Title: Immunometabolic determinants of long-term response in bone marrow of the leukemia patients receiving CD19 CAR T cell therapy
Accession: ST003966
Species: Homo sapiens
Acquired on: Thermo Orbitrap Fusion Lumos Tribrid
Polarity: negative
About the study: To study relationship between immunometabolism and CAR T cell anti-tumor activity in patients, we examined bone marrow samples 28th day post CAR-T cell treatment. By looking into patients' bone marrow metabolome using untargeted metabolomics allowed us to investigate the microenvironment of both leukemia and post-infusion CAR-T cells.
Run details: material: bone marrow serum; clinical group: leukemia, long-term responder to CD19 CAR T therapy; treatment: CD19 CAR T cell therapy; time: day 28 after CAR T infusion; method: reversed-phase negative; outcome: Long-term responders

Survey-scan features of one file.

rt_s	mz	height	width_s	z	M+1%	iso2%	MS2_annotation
112	284.0255	1.6e6	4	1	7	6
117	205.8398	1.4e6	8	-	-	-
117	207.8368	1.3e6	8	1	2	33
124	284.0254	4.3e6	5	1	9	7
128	116.9285	3.1e6	8	-	-	-
129	197.8081	1.5e6	20	-	-	-
129	195.8111	1.2e6	20	-	-	-
141	116.9286	2.6e6	3	-	-	-
147	116.9286	2.6e6	3	-	-	-
151	116.9286	2.5e6	2	-	-	-
249	164.0718	1.3e6	7	-	-	-
249	165.0751	1.2e6	4	1	8	-
250	319.0132	3.1e6	9	1	12	6
250	318.0101	2.8e6	9	-	-	-
274	172.9373	1.5e6	220	-	-	-
303	170.9416	1.7e6	97	-	-	-
307	198.9364	1.0e7	95	-	-	-
344	117.0557	9.7e6	3	1	6	1	C5H9O3-
346	203.0824	3.0e7	2	1	12	1
346	470.6685	8.9e6	2	2	41	-
346	942.3435	6.4e6	2	1	43	12
346	429.1543	6.3e6	2	1	24	-	C22H22N4NaO4-
346	357.0207	4.2e6	3	1	18	6
346	271.0698	3.8e6	3	1	14	-	C12H12N2NaO4-
346	407.1724	3.1e6	2	1	23	-	C22H23N4O4-
346	515.1050	2.6e6	2	1	31	8
346	673.1898	2.2e6	2	1	43	15
346	481.6594	1.7e6	2	2	46	-
346	116.0505	1.2e6	2	-	-	-
351	279.0985	1.5e6	2	1	14	-	Asp-Phe, C13H16N2O5 [M-H]-
353	181.0507	4.2e6	3	1	10	-
362	166.1325	1.4e6	2	1	8	-
363	903.4697	1.8e6	2	1	52	14
369	268.0397	1.7e6	3	1	10	-	C10H10N3O4S-
379	601.7774	1.2e7	2	2	63	-
379	612.7679	1.8e6	2	2	55	-
380	673.8040	4.0e6	2	2	68	-
380	498.2572	1.8e6	2	1	25	-
380	630.2882	1.6e6	2	2	61	-
381	766.8357	2.8e6	2	2	76	-
381	1018.4965	2.6e6	2	1	53	18
383	129.0557	1.1e7	4	1	7	1	C6H9O3-
384	731.3176	2.5e7	2	2	77	-
384	742.3078	3.1e6	2	2	74	-
386	263.1037	8.4e6	3	1	14	1	Phenylacetylglutamine, C13H16N2O4 [M-H]-
388	444.1229	1.3e6	2	1	19	-
389	747.3692	1.3e6	2	1	38	-	C34H51N8O11-
390	806.8193	1.5e7	3	2	82	-
390	817.8099	1.9e6	3	2	80	-
392	771.3002	3.5e6	2	2	74	-
393	277.1557	1.7e6	2	1	17	-
393	428.0772	4.8e6	2	1	19	3
394	757.8305	2.2e6	3	2	80	-
396	544.2032	3.0e6	3	2	58	-
396	1089.4133	2.3e6	2	1	54	18
397	129.0557	2.7e7	3	1	7	1	C6H9O3-
397	197.0432	1.7e6	4	1	7	-
397	310.0505	1.7e7	3	1	13	4	C12H12N3O5S-
399	212.0023	8.7e6	4	1	8	5	C8H6NO4S-
400	311.1403	9.9e6	2	1	20	2	C18H19N2O3-
401	595.7535	2.1e6	2	2	57	-
402	523.7262	2.3e6	2	2	46	-
402	1048.4595	1.4e6	2	1	54	-
405	653.2671	8.1e6	3	2	67	-
405	862.3955	1.8e6	3	1	41	-
411	173.0819	1.6e6	3	1	9	-
413	759.3687	3.4e6	2	1	41	10	C35H51N8O11-
416	381.0761	1.4e6	3	1	17	-
419	165.0557	1.3e6	3	1	11	-	3-phenyllactic acid, C9H10O3 [M-H]-
421	317.1144	1.5e6	2	1	17	-
422	661.2540	3.7e7	3	2	68	-
422	672.2445	4.6e6	2	2	73	-
422	255.0874	4.3e6	3	1	13	-	C12H15O6-
422	235.9261	3.7e6	171	-	-	-
422	1323.5123	2.1e6	2	1	58	27
422	174.9561	2.1e6	171	-	-	-
425	204.0665	4.2e6	3	1	11	-
426	351.1108	6.7e6	2	2	37	-
426	171.0663	1.7e6	4	1	9	-
426	696.7724	8.5e7	2	2	73	-
426	707.7623	9.9e6	2	2	75	-
426	1394.5488	2.8e6	2	1	73	28
426	723.2279	2.6e6	2	2	93	-
426	718.7538	1.5e6	3	2	77	-
426	715.7460	1.4e6	2	2	70	-
427	381.0761	2.2e6	4	1	18	5
429	698.7690	2.0e6	3	-	-	-
433	617.7380	1.5e8	2	2	63	-
433	1236.4808	2.4e7	2	1	64	25
433	628.7281	1.6e7	2	2	62	-
433	648.7016	4.9e6	2	2	67	-
433	644.1936	4.1e6	2	2	87	-
433	639.7196	3.4e6	2	2	55	-
433	1258.4621	1.9e6	2	1	78	28
433	636.7119	1.6e6	2	2	80	-
435	252.0448	1.1e7	3	1	11	4	C10H10N3O3S-
435	156.0125	1.2e6	3	-	-	-	C6H6NO2S-
438	187.0976	4.0e6	3	1	9	-	C9H15O4-
439	1209.5546	1.5e6	3	2	121	-
439	345.1556	2.6e6	2	1	16	-	C16H25O8-
442	187.0070	9.9e7	3	1	7	4	C7H7O4S-
442	107.0502	1.8e6	3	1	8	-
442	397.0035	1.5e6	3	1	15	-	C14H14NaO8S2-
443	482.0699	1.9e6	3	1	22	7
443	294.0554	1.1e8	3	1	13	4	C12H12N3O4S-
443	198.0230	4.6e6	3	1	9	5
443	362.0429	2.1e6	3	1	13	-	C13H13N3NaO6S-
443	589.1186	1.9e6	2	-	-	-	C24H25N6O8S2-
443	611.1007	1.4e6	2	-	-	-	C24H24N6NaO8S2-
444	541.2656	6.4e6	2	1	30	7	C27H41O11-
451	539.2499	6.8e6	2	1	32	-	C27H39O11-
453	385.1689	5.5e6	4	1	22	4
456	331.1301	1.4e6	3	1	19	-	C17H19N2O5-
457	525.2705	1.5e6	3	1	34	-	C27H41O10-
460	261.0151	4.0e6	3	1	10	-
462	201.1132	2.6e6	3	1	10	-	C10H17O4-
462	541.2657	1.3e6	3	1	27	-
464	222.0484	2.1e6	2	1	10	-	C10H6F2N3O-
465	441.1769	2.4e6	3	1	23	-	C21H29O10-
468	624.3395	5.6e6	3	1	35	8	C32H50NO11-
468	407.2077	4.5e6	2	1	23	-
468	455.1562	1.3e7	2	1	23	5	C21H27O11-
468	477.1380	1.4e6	2	1	20	-	C21H26NaO11-
470	527.2135	2.8e6	2	1	25	-	C25H35O12-
470	464.3020	1.5e6	2	1	27	-
470	583.2564	2.7e6	2	1	37	-
472	624.3394	5.9e6	3	1	36	8	C32H50NO11-
475	505.2656	1.5e6	3	1	29	-	C24H41O11-
476	199.0071	2.5e6	3	1	8	5
477	441.1771	1.8e6	3	1	23	-
478	415.1977	2.8e6	2	1	23	-	C20H31O9-
479	228.9906	1.3e6	10	-	-	-
480	259.0010	1.4e6	49	-	-	-
481	455.1561	3.1e7	5	1	24	4	C21H27O11-
481	477.1380	3.6e6	5	1	22	5	C21H26NaO11-
483	215.1288	1.3e6	3	1	10	-
484	515.2861	3.9e6	3	1	28	6	C26H43O10-
491	613.3598	2.1e6	3	1	32	-	C32H53O11-
492	242.1762	6.9e6	3	1	14	-	C13H24NO3-
493	383.1533	1.8e7	4	1	21	4
495	313.1195	2.8e6	2	1	17	-	C17H17N2O4-
496	624.3394	9.6e6	3	1	32	7	C32H50NO11-
496	279.0071	1.8e6	5	1	8	-
496	567.3176	1.5e6	4	1	32	-
496	307.1189	1.5e6	2	-	-	-	C16H19O6-
497	511.2912	8.4e6	2	1	29	5	C27H43O9-
498	464.3018	1.1e7	2	1	28	5	C26H42NO6-
499	448.3071	1.1e8	2	1	30	5	C26H42NO5-
499	516.2943	6.0e6	2	1	32	-
499	548.2323	2.4e6	2	1	35	-
499	897.6213	2.3e6	2	-	-	-	C52H85N2O10-
499	641.3551	2.0e6	3	1	35	-
501	469.1717	1.3e6	2	-	-	-	C22H29O11-
502	246.9811	4.5e6	5	1	6	-
502	239.0925	1.8e6	2	-	-	-	C12H15O5-
503	229.1445	2.1e6	3	1	15	-
503	627.3757	3.1e6	3	1	38	9	C33H55O11-
503	660.1686	1.2e6	2	1	40	-
505	313.1196	3.5e6	2	1	18	-
505	264.9914	3.2e6	5	1	6	-
505	218.9884	1.2e6	11	-	-	-
506	455.2291	2.6e6	2	1	26	-	C23H35O9-
506	514.3023	1.4e6	3	1	29	-	C26H44NO9-
507	465.2496	1.6e6	5	1	29	-	C25H37O8-
508	566.3464	4.8e6	66	-	-	-	LPC 18:1, C26H52NO7P [M+HCOO]-
508	296.9980	2.9e6	4	1	7	-
508	506.3252	1.3e6	62	1	30	-
509	495.2601	1.4e6	2	-	-	-	C26H39O9-
510	497.2758	3.2e6	2	1	32	-	C26H41O9-
511	581.2408	3.7e6	2	1	35	-
511	509.2757	2.4e6	3	1	30	-	C27H41O9-
512	567.3498	1.5e6	66	-	-	-
513	540.3309	5.3e6	63	1	27	-
513	278.9878	1.5e6	5	-	-	-
514	465.3224	4.1e6	3	1	27	-
514	480.3098	1.6e6	63	-	-	-	C23H47NO7P-
515	207.1026	1.5e6	3	-	-	-
516	469.1717	9.6e6	4	1	24	5	C22H29O11-
516	470.1106	3.0e6	2	1	23	-
517	528.2638	1.9e7	5	1	29	4
517	550.2459	2.1e6	5	1	31	-	C26H41NNaO8S-
518	279.1236	1.9e8	2	1	17	2	C15H19O5-
518	151.0401	2.1e7	2	1	8	-	C8H7O3-
518	301.1058	1.8e7	3	1	15	-	C15H18NaO5-
518	107.0502	7.3e6	2	-	-	-
518	581.2371	3.9e6	2	1	39	-
518	603.2195	3.8e6	2	-	-	-
518	379.0488	2.0e6	2	-	-	-
518	774.4567	1.7e6	2	1	40	-
518	424.0468	1.6e6	3	-	-	-
518	800.4725	1.3e6	2	-	-	-
518	283.0008	1.2e6	49	-	-	-
518	369.0931	1.2e6	4	-	-	-
518	401.0304	1.2e6	3	-	-	-
518	291.0074	1.9e6	48	-	-	-
519	240.9906	2.5e6	4	-	-	-
519	556.3254	1.8e6	4	1	30	-
520	561.1150	2.4e6	3	-	-	-
520	567.3175	6.9e6	2	1	33	7
520	631.2417	2.2e6	2	1	29	-
